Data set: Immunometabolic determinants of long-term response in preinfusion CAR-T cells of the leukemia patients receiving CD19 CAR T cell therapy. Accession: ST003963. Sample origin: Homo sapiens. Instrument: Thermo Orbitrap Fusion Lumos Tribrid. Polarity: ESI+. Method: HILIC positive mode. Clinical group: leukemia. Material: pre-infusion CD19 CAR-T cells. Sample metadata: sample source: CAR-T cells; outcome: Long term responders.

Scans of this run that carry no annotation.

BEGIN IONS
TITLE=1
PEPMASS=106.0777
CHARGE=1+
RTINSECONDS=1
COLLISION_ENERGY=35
65.0385 6
91.0543 100
106.0777 8
END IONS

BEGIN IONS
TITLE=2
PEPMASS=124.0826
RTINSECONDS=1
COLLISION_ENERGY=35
82.0525 53
83.0495 16
83.0558 100
83.0603 24
END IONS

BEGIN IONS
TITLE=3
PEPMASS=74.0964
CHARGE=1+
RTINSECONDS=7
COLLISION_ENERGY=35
56.0495 1
74.0965 100
END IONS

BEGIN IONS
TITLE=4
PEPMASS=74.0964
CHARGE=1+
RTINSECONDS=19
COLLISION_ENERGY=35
56.0494 1
74.0964 100
END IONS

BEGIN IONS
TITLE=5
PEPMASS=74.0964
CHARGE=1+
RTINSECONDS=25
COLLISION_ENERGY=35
56.0494 1
74.0963 100
END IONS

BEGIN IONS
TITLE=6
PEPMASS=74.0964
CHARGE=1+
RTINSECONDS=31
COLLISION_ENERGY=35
56.0494 1
74.0963 100
END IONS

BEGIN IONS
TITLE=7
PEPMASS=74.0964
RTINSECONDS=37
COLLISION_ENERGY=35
56.0494 1
74.0963 100
END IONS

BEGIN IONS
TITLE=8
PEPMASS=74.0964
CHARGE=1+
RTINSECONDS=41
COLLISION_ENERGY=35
74.0601 1
74.0964 100
END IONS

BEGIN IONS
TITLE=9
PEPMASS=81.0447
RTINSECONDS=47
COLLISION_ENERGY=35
53.0386 7
54.0338 100
62.0887 5
79.0543 17
81.0447 70
END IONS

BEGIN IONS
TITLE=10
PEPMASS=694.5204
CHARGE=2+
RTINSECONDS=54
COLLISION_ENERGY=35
157.1225 33
175.1332 100
204.1541 17
233.1752 89
262.1963 30
291.2173 48
309.2279 14
349.2592 32
367.2696 23
407.3011 39
425.3117 21
465.3429 26
483.3539 13
523.3848 17
END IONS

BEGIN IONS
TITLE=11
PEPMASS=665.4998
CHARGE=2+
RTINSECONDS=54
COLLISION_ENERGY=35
117.0912 60
157.1226 33
175.1333 100
204.1542 16
233.1753 85
262.1963 30
291.2173 50
309.2280 14
349.2593 31
367.2697 23
407.3011 36
425.3116 21
465.3430 25
523.3849 17
END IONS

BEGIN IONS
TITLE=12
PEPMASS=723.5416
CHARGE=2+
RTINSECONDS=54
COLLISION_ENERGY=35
157.1225 29
175.1331 100
204.1542 17
233.1752 81
262.1962 31
291.2172 49
349.2591 30
367.2696 18
407.3008 39
425.3115 20
465.3427 27
483.3535 14
523.3848 17
616.3413 14
END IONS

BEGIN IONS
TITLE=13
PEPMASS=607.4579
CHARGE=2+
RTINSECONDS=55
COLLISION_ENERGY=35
115.0754 46
117.0911 68
157.1226 31
175.1333 100
204.1543 18
233.1755 96
262.1965 34
291.2177 49
309.2284 19
349.2597 25
367.2705 22
407.3020 36
425.3127 21
465.3437 23
END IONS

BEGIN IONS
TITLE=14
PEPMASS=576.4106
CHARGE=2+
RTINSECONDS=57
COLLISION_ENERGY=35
115.0753 44
117.0910 72
157.1225 27
175.1332 100
204.1542 29
233.1754 85
262.1966 33
291.2177 46
349.2599 36
367.2703 26
407.3020 38
465.3442 24
537.8821 25
578.5261 35
END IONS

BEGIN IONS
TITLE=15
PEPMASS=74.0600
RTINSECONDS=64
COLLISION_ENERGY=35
53.0135 1
74.0602 100
END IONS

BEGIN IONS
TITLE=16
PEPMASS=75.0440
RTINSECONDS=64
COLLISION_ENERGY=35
53.0134 19
75.0440 100
END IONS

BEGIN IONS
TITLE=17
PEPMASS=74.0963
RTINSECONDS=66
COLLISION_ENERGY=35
56.0494 1
74.0963 100
END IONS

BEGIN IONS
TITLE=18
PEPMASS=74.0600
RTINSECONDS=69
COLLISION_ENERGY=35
74.0600 41
74.0963 100
END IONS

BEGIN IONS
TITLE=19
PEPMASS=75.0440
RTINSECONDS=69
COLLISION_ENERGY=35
53.0134 36
75.0440 100
END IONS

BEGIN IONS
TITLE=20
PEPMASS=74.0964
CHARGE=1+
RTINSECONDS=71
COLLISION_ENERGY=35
56.0495 1
74.0964 100
END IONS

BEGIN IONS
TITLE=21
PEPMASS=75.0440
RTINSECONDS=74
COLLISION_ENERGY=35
53.0134 79
75.0439 100
END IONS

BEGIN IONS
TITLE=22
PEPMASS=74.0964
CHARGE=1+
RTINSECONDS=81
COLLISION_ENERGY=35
56.0494 1
74.0963 100
END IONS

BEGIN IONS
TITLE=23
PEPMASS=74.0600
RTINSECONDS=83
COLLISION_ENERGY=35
56.0495 19
74.0601 100
END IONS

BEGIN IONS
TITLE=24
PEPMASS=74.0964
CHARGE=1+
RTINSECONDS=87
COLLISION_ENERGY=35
74.0601 2
74.0965 100
END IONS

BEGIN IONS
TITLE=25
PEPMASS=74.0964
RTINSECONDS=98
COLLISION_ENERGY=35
53.0134 1
74.0964 100
END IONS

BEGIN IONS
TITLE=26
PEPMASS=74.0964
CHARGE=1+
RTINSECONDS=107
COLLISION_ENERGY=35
53.0134 1
56.0494 1
74.0964 100
END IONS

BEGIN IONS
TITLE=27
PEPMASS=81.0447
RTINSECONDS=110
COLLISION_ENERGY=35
53.0386 30
54.0338 100
79.0542 67
81.0447 59
END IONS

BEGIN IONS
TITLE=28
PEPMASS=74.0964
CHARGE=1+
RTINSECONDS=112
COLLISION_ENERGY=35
53.0134 1
56.0494 1
74.0964 100
END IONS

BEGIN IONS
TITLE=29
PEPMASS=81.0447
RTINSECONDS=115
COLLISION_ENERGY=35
53.0385 26
54.0338 100
79.0541 79
81.0447 49
END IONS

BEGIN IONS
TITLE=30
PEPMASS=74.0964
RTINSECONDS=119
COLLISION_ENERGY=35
53.0134 1
56.0494 1
74.0965 100
END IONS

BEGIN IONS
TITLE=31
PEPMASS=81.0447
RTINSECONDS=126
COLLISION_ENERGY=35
53.0387 13
54.0339 100
62.0889 15
79.0544 26
81.0449 56
END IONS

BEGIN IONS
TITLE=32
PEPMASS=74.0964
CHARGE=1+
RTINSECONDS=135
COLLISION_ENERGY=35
53.0134 1
74.0965 100
END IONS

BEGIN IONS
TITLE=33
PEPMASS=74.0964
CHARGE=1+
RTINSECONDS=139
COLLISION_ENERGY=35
74.0602 1
74.0965 100
END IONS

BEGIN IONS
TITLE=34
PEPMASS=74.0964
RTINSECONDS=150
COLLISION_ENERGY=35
53.0134 1
56.0495 1
74.0964 100
END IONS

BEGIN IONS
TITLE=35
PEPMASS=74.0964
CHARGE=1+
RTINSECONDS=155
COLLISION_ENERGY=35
53.0134 1
56.0495 1
74.0965 100
END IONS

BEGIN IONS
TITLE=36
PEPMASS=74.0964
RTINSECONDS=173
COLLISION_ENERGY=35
56.0494 1
74.0964 100
END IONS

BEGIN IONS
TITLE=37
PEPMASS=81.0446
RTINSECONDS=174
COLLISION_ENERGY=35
53.0385 40
54.0338 100
79.0542 55
81.0446 39
END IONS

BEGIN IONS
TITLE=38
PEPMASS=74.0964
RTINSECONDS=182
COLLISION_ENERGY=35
56.0494 2
74.0964 100
END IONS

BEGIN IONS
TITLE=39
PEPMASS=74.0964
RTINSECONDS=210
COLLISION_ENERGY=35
56.0495 2
74.0965 100
END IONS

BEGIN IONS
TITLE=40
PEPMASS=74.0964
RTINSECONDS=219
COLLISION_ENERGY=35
56.0494 3
74.0964 100
END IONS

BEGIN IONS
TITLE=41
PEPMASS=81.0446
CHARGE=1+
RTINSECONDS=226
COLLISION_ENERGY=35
53.0386 42
54.0338 100
79.0542 85
81.0448 39
END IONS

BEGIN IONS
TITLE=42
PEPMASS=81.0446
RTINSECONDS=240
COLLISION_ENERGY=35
54.0338 100
79.0542 69
81.0447 82
END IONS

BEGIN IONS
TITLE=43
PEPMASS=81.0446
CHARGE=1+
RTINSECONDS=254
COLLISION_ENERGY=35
53.0386 38
54.0338 100
79.0543 56
81.0447 61
END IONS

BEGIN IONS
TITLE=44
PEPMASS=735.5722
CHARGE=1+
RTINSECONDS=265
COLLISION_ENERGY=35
86.0965 6
125.0000 6
184.0737 100
185.0771 14
735.5732 28
END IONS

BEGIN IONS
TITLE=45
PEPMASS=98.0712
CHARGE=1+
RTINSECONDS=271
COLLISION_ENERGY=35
54.0338 18
56.0495 30
57.0448 21
70.0651 31
71.0685 18
73.9044 13
81.0447 19
81.0698 22
98.0714 100
END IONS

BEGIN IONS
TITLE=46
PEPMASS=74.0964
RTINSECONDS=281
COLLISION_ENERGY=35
53.0134 1
74.0964 100
END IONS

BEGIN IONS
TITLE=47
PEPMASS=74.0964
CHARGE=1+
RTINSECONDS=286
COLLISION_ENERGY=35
74.0964 100
END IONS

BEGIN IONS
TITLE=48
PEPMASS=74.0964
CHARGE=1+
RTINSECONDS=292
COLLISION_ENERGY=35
53.0134 1
74.0964 100
END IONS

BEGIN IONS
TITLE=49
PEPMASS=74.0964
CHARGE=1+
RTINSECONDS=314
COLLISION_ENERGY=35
74.0965 100
END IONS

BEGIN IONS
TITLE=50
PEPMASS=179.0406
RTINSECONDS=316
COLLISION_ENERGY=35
115.9641 97
120.0809 100
137.1077 58
END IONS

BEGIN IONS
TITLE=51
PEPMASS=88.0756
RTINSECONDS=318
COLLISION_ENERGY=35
70.0651 46
88.0756 100
END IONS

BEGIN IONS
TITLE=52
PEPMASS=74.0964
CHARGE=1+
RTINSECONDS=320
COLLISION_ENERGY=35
53.0134 1
74.0964 100
END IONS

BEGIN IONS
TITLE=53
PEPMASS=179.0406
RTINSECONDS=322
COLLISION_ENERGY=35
75.0659 28
79.0541 26
101.9485 36
115.9641 87
120.0808 100
136.0214 31
END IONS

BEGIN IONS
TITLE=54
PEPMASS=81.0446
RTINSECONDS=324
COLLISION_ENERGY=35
54.0338 100
74.0633 78
END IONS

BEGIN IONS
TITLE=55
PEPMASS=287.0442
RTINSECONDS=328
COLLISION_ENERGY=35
63.1481 31
64.2977 29
73.3248 30
79.8413 33
81.9531 34
83.4140 37
97.4784 39
105.4915 33
128.7542 36
135.2211 40
148.6478 34
178.2856 100
180.4238 33
192.9353 37
END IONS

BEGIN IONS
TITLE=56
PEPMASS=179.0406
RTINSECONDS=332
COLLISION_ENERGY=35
59.0679 72
120.0810 100
END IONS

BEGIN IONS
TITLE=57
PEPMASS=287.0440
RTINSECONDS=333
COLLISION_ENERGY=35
63.9605 73
83.0909 79
124.1323 69
143.8323 100
END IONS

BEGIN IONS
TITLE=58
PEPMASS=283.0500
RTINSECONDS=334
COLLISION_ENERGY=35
90.0418 90
113.1384 94
211.9885 95
234.9414 100
END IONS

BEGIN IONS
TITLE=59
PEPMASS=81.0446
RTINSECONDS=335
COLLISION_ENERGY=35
50.7116 55
54.0338 100
54.6116 46
62.0983 79
END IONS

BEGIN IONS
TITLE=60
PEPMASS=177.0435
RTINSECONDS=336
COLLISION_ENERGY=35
89.0597 12
131.8497 12
134.0963 33
136.0617 100
END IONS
